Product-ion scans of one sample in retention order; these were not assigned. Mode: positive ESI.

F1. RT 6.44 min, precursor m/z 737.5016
133.084 1
184.073 4
383.283 1
737.503 100

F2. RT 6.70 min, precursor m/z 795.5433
133.087 1
177.091 1
177.115 1
184.051 1
184.075 1
242.114 1
261.134 1
373.277 1
489.355 1
672.425 1
795.544 100

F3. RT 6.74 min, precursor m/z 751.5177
133.085 1
134.091 1
148.065 1
177.115 1
184.073 6
229.213 1
328.888 1
478.328 1
489.346 1
516.971 1
552.247 1
619.439 1
716.497 1
729.951 1
751.518 100

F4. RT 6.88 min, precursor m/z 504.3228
117.090 7
164.932 6
197.080 9
261.035 5
263.044 6
264.039 6
319.110 41
320.112 8
375.172 100
376.172 20
394.180 7
431.227 27
432.241 7
437.238 6
487.289 8

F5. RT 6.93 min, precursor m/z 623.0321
289.943 6
331.954 12
333.950 4
351.960 8
353.956 4
393.970 25
413.976 13
415.973 15
455.989 20
457.986 6
475.994 23
477.991 39
478.990 5
540.007 100
541.008 12
558.018 37
559.020 5
623.032 99

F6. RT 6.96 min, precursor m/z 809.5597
177.113 4
184.072 56
185.078 4
222.087 4
282.125 2
550.349 3
592.385 2
686.338 2
806.428 5
809.561 100

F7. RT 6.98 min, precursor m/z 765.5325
133.088 1
184.074 3
185.075 1
234.137 1
284.244 1
355.254 1
357.279 1
763.494 1
765.534 100

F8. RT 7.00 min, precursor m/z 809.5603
143.088 3
184.073 80
186.075 7
222.085 6
452.248 4
549.190 3
677.481 4
721.330 4
791.527 3
806.419 9
807.427 10
809.557 100

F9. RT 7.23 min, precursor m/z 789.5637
134.986 5
146.981 5
184.073 100
185.991 5
331.114 6
789.563 45

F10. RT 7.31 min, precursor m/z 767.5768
109.099 5
149.133 5
161.129 9
181.123 7
184.074 7
195.138 9
201.161 7
215.183 6
243.214 6
247.169 6
275.200 9
339.271 11
355.263 26
356.266 7
357.278 100
358.279 31
373.271 12
375.292 5

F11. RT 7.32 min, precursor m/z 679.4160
184.074 65
185.078 2
267.123 3
401.231 1
679.421 100

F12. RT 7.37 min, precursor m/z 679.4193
162.059 4
184.073 100
185.076 12
311.178 4
338.080 4
676.474 5
677.487 8

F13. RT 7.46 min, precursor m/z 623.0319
287.947 5
289.942 7
331.953 10
333.950 5
351.961 9
353.953 5
393.970 23
395.966 4
413.977 15
415.972 16
455.986 19
457.986 6
475.995 21
477.989 38
540.007 100
541.011 12
558.017 33
623.032 98

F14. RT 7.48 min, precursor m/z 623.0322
287.948 6
289.944 8
329.957 5
331.953 12
351.960 8
353.955 5
373.962 5
393.971 22
413.977 15
415.974 16
455.988 20
457.986 8
475.994 23
477.989 39
540.006 100
541.010 12
558.018 33
623.032 96

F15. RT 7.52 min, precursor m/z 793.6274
136.072 3
150.089 5
164.105 5
178.120 11
192.136 7
206.151 14
220.166 7
221.175 70
222.179 19
236.162 8
248.160 5
250.178 100
251.181 17
266.172 28
267.178 4
362.304 10
406.292 9
408.307 5

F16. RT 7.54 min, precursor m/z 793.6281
150.087 13
164.104 6
178.122 14
184.075 17
185.079 5
206.152 18
220.167 9
221.175 82
222.175 8
236.162 7
248.167 8
250.177 100
251.183 16
266.174 30
267.175 13
362.299 7
406.292 7
790.566 6

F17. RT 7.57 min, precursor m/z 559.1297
206.897 5
224.067 9
225.047 7
225.072 9
285.007 5
287.000 8
299.062 16
300.061 12
356.075 9
357.068 9
358.086 6
557.412 14
559.132 100

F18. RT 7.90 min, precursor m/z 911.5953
277.124 12
278.125 7
333.189 4
334.191 3
467.293 100
468.297 35
469.297 6

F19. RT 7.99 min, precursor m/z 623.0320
287.946 6
289.943 8
291.940 5
329.959 5
331.954 11
351.960 8
353.958 6
393.970 22
413.977 16
415.973 13
455.987 20
457.981 8
475.994 26
477.990 39
540.007 100
541.011 13
558.017 36
623.031 97

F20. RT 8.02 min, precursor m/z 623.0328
289.944 9
290.928 5
331.953 11
333.949 4
351.959 7
353.955 4
393.971 20
395.967 5
413.975 13
415.971 14
455.985 17
457.982 7
475.990 23
477.988 36
540.005 93
541.007 12
558.015 34
623.030 100

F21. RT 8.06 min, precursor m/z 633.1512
189.011 5
223.061 9
224.071 13
225.045 6
226.050 5
248.130 5
285.010 8
287.019 6
299.065 8
301.059 9
302.060 10
355.071 8
356.072 6
357.066 16
359.029 5
371.096 5
375.072 7
633.148 100

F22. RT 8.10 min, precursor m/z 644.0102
184.890 17
216.139 30
218.151 16
234.144 55
235.136 23
262.139 33
280.155 100
281.152 23
298.170 20
302.143 24
414.262 18
474.299 17
477.322 17
526.380 19
527.393 22
534.299 31
586.410 54
587.405 36

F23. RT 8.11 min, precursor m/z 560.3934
163.110 16
180.138 11
184.890 15
197.079 14
208.133 13
254.141 46
305.168 14
386.235 18
388.245 32
446.246 11
448.265 15
500.376 36
502.374 9
557.437 14
558.372 10
558.399 10
558.435 11
560.392 100

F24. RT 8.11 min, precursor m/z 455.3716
127.075 5
171.005 11
189.015 27
208.062 5
301.141 67
407.705 5
413.268 100
414.268 60
415.278 7
453.409 5
455.374 34

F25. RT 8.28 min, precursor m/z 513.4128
102.092 3
185.151 2
228.239 2
256.260 11
257.266 4
274.282 2
283.266 17
284.265 3
511.281 2
511.441 3
513.413 100

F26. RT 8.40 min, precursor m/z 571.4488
109.103 5
139.076 6
167.070 17
168.073 5
169.086 5
185.081 8
186.085 6
193.045 10
194.048 5
195.067 5
213.074 66
214.086 5
253.069 5
269.136 8
284.290 8
568.573 5
569.478 6
571.456 100

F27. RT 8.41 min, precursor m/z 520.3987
121.101 4
148.007 4
148.079 5
149.098 7
163.111 5
190.127 9
191.107 29
192.114 9
209.133 7
219.095 5
232.142 7
250.143 100
251.146 10
278.135 7
279.140 5
296.147 11
297.145 6
408.263 8

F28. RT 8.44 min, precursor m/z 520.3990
133.086 5
149.093 17
173.092 5
190.123 11
191.107 17
192.113 6
208.131 7
209.119 8
232.132 8
233.138 6
237.111 6
250.143 100
251.146 13
278.136 17
296.153 25
297.152 6
408.271 10
520.394 21

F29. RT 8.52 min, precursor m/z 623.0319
289.944 6
291.938 4
331.954 10
351.961 8
353.955 4
393.970 22
395.966 4
413.977 11
415.972 13
455.988 17
457.984 6
475.994 23
477.989 35
540.006 97
541.009 11
558.018 32
559.021 4
623.032 100

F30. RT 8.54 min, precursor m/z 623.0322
269.936 5
289.944 7
331.954 10
351.963 9
353.958 5
373.965 5
393.971 23
413.978 14
415.973 13
455.988 18
457.982 7
475.994 25
477.991 39
478.990 5
540.007 100
541.009 10
558.018 35
623.032 100

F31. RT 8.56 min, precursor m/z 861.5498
149.059 5
163.112 9
219.173 6
415.175 100
416.179 21
471.239 76
472.239 24
527.300 70
528.304 25
563.227 20
564.234 8
581.239 13
583.361 5
619.287 10
675.349 11
676.354 5
731.415 9
732.415 5

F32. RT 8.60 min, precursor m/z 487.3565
183.083 3
259.111 7
277.122 100
278.125 19
319.169 21
320.175 3
487.360 3

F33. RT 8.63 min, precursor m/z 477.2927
147.116 9
177.012 3
195.017 3
210.074 3
252.045 2
253.041 100
253.173 2
254.043 11
271.052 6
289.217 2
309.105 44
310.103 6
312.134 2
327.121 7
365.167 32
366.169 4
367.179 3
475.290 3

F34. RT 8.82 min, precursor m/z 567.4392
135.118 3
140.118 3
211.181 3
281.294 5
282.280 24
283.278 10
284.284 4
299.303 6
300.307 2
309.324 4
310.309 26
311.317 8
564.606 3
567.437 100

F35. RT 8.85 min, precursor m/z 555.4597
139.070 5
222.994 6
249.857 6
255.236 5
405.026 5
555.458 100

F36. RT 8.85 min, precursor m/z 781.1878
167.053 12
184.075 23
223.062 21
224.064 11
227.043 8
285.005 8
286.013 11
299.065 18
300.065 10
301.062 8
355.067 20
356.076 19
357.069 21
360.025 14
361.032 14
372.095 8
417.035 6
781.193 100

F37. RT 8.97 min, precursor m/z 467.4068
111.083 4
226.219 4
284.178 4
367.126 4
467.407 100

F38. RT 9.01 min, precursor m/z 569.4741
115.078 4
161.100 3
282.283 6
283.285 13
295.284 5
304.120 3
310.307 10
311.309 8
427.995 3
477.984 3
567.431 4
567.514 6
567.628 3
569.475 100

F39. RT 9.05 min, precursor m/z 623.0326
289.944 6
331.954 11
333.951 4
351.961 9
353.956 5
393.971 22
395.968 4
413.977 14
415.972 13
455.989 20
457.983 6
475.995 21
477.991 37
478.989 5
540.007 100
541.010 11
558.018 30
623.033 94

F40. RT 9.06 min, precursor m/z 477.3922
123.045 7
133.101 7
136.124 4
149.095 16
177.094 5
182.166 4
191.113 5
197.116 4
207.102 5
225.113 100
226.113 16
251.042 5
253.043 5
322.245 4
456.277 4
475.282 5
477.397 17

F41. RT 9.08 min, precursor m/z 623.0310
289.943 6
331.954 10
351.960 8
353.957 4
393.970 18
413.976 14
415.973 13
455.987 17
457.983 6
475.992 20
477.989 38
540.006 99
541.008 12
558.016 30
559.021 4
623.032 100

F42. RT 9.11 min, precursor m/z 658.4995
109.082 6
115.073 6
190.119 8
216.137 5
263.202 5
265.145 5
434.246 11
449.316 7
544.363 9
545.362 8
546.373 36
547.381 9
548.384 5
641.950 5
655.549 5
656.491 17
658.504 100

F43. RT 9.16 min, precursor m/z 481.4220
127.054 5
226.213 10
227.226 7
254.255 5
316.045 5
319.129 6
481.422 100

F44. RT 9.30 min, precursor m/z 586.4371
324.204 4
362.188 16
418.250 48
419.256 11
455.990 3
474.312 100
475.317 32
476.314 9
530.378 39
531.379 13
532.387 3
558.019 9
586.441 8

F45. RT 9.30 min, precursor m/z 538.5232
252.268 20
264.268 100
265.272 15
266.277 3
281.296 6
282.279 53
283.283 11
299.303 5
300.309 2

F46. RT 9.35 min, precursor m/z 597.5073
163.073 2
183.059 2
310.317 3
311.311 11
312.333 3
343.072 3
385.165 2
428.181 2
558.042 2
595.375 2
597.505 100

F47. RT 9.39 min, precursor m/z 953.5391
107.049 5
149.061 9
163.114 18
205.120 9
415.178 20
471.243 8
563.227 100
564.228 33
565.234 8
619.291 60
620.297 20
621.292 6
675.350 42
676.359 17
677.360 5
729.292 7
731.416 39
732.416 16

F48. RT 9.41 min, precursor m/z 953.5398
149.061 9
163.112 15
205.122 12
415.175 17
471.237 9
527.302 6
563.227 100
564.229 35
565.237 5
619.290 50
620.294 21
621.307 6
675.355 42
676.357 18
677.360 6
729.292 7
731.418 28
732.422 14

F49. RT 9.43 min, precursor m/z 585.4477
123.123 2
165.090 5
167.108 2
193.085 5
269.936 2
282.271 3
308.295 6
310.320 3
333.163 4
413.987 4
475.993 6
485.365 6
529.381 4
558.019 24
583.440 6
583.486 2
585.448 100

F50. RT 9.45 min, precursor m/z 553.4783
124.093 2
175.022 3
190.081 2
263.158 2
282.283 3
296.259 2
298.357 2
405.246 2
517.491 2
550.626 13
551.632 11
553.481 100

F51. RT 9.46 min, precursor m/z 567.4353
133.097 6
168.041 5
195.058 5
209.114 7
263.126 5
281.297 11
282.277 100
283.281 28
299.310 14
309.323 16
310.308 66
311.313 20
315.157 7
327.339 12
328.336 5
565.358 9
567.438 60

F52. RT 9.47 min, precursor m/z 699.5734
137.061 4
203.001 4
529.226 4
532.407 5
645.372 5
697.396 4
699.578 100

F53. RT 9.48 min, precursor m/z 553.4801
141.089 4
195.106 4
219.180 3
247.251 3
264.269 4
282.285 4
285.035 3
296.272 3
299.209 3
299.308 3
311.251 3
361.140 4
550.631 15
551.366 3
551.634 14
553.479 100

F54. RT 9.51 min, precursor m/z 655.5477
95.088 2
101.071 2
149.095 2
299.180 2
325.280 2
613.360 2
635.523 2
655.545 100

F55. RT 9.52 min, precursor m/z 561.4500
149.062 6
153.055 9
179.103 5
189.129 5
191.109 14
207.101 17
209.117 100
210.121 16
225.110 5
231.138 20
237.112 65
247.167 7
249.141 5
291.164 12
293.175 5
310.310 9
559.519 11
561.450 12

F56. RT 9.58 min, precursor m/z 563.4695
107.048 7
149.056 8
163.115 7
207.100 6
209.119 28
221.114 10
237.114 23
282.280 84
283.283 24
299.305 13
300.305 7
309.321 9
310.310 100
311.315 14
327.336 6
389.189 7
560.535 9
561.361 13

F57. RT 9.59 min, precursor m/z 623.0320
289.943 6
291.938 4
329.958 4
331.955 11
351.961 8
373.965 4
393.970 21
413.977 15
415.973 13
455.987 18
457.983 6
475.994 22
477.990 36
478.990 5
540.007 97
541.009 13
558.018 32
623.032 100

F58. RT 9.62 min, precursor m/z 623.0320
289.944 5
331.955 10
351.960 8
353.957 5
373.963 4
393.971 19
413.977 14
415.972 12
455.987 19
457.984 6
475.994 19
477.991 35
478.987 4
540.006 93
541.009 11
558.017 33
559.020 4
623.032 100

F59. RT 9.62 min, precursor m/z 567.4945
109.105 2
125.071 2
147.123 2
221.151 2
281.293 6
282.277 25
283.276 4
299.303 6
300.310 5
309.323 3
310.308 18
311.189 2
311.315 4
312.322 2
327.330 3
328.335 2
406.933 2
567.493 100

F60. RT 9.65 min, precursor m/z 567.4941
195.115 2
226.210 1
281.292 1
282.093 1
282.279 13
283.278 3
284.286 1
299.305 2
300.304 1
309.327 4
310.312 17
311.317 3
327.334 2
383.352 1
519.459 1
567.494 100

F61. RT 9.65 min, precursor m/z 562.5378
107.051 5
133.086 23
151.095 19
177.118 7
195.123 100
196.128 6
209.123 7
281.292 16
282.277 72
299.302 15
309.321 10
310.313 56
311.311 8
327.347 6
483.427 5
559.409 10
559.512 29
560.516 19

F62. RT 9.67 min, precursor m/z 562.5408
133.087 40
151.094 6
173.082 6
177.091 5
177.109 7
186.154 4
195.123 100
196.123 5
271.167 4
282.277 73
299.311 6
309.321 8
310.311 44
327.338 7
559.422 7
559.518 20
560.520 21

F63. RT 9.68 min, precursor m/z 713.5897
95.087 4
109.061 4
133.088 4
713.592 100

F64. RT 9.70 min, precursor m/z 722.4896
439.203 17
440.205 4
495.266 89
496.270 27
497.271 5
551.328 100
552.331 34
553.336 7
607.391 77
608.395 32
609.397 6
663.453 38
664.455 20
665.459 4
685.436 24

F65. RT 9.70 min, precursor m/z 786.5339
123.090 5
124.087 100
125.083 15
439.203 7
440.208 2
495.263 42
496.269 17
497.270 2
551.329 58
552.331 22
553.335 4
607.389 45
608.396 23
609.401 4
663.453 28
664.457 13
665.464 4

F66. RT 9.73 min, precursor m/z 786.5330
123.093 3
124.087 100
125.087 10
439.202 6
495.264 44
496.270 13
497.276 3
551.328 53
552.331 21
553.331 5
607.389 42
608.393 17
609.396 4
663.453 21
664.457 11
665.460 2

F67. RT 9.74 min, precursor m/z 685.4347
685.433 100

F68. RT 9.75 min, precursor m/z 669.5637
124.090 4
217.011 2
311.288 2
440.205 5
441.211 10
442.213 7
496.278 8
497.271 25
498.271 16
499.272 3
552.336 2
553.336 8
554.334 19
555.345 4
610.392 3
610.424 4
669.566 100

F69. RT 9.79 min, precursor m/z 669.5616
281.291 5
282.278 6
283.289 5
397.214 4
413.270 4
429.314 5
443.335 8
497.309 5
498.280 9
554.329 7
667.416 7
667.540 6
669.565 100

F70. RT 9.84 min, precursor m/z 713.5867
711.568 23
713.590 100

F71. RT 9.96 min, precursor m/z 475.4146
107.050 100
108.052 11
121.062 3
147.078 5
149.061 40
163.111 44
164.112 4
205.124 7
367.217 3
473.346 6

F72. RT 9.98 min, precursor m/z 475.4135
107.050 100
108.053 2
121.064 8
147.081 2
149.059 49
150.068 4
163.111 45
164.114 3
205.121 7
411.989 3
473.343 4

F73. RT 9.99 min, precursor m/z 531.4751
107.050 100
108.054 12
147.079 10
149.058 56
150.067 5
151.101 5
163.111 30
164.119 7
167.070 6
189.086 7
205.121 11
205.160 4
208.099 4
219.172 12
232.177 4
251.047 4
266.145 4
515.447 9

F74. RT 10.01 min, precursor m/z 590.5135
107.050 93
108.051 10
121.064 7
149.060 100
150.063 16
163.111 46
164.114 6
167.070 13
205.122 7
219.170 9
220.143 3
261.189 2
309.331 5
310.311 15
327.337 3
419.357 5
587.534 4
588.555 3

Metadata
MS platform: maXis
Run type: standard
Method: positive ESI, C18, maXis qTOF
Material: hyodeoxycholic acid standard
Title: BileAcid - AnimalExtracts 88 positive
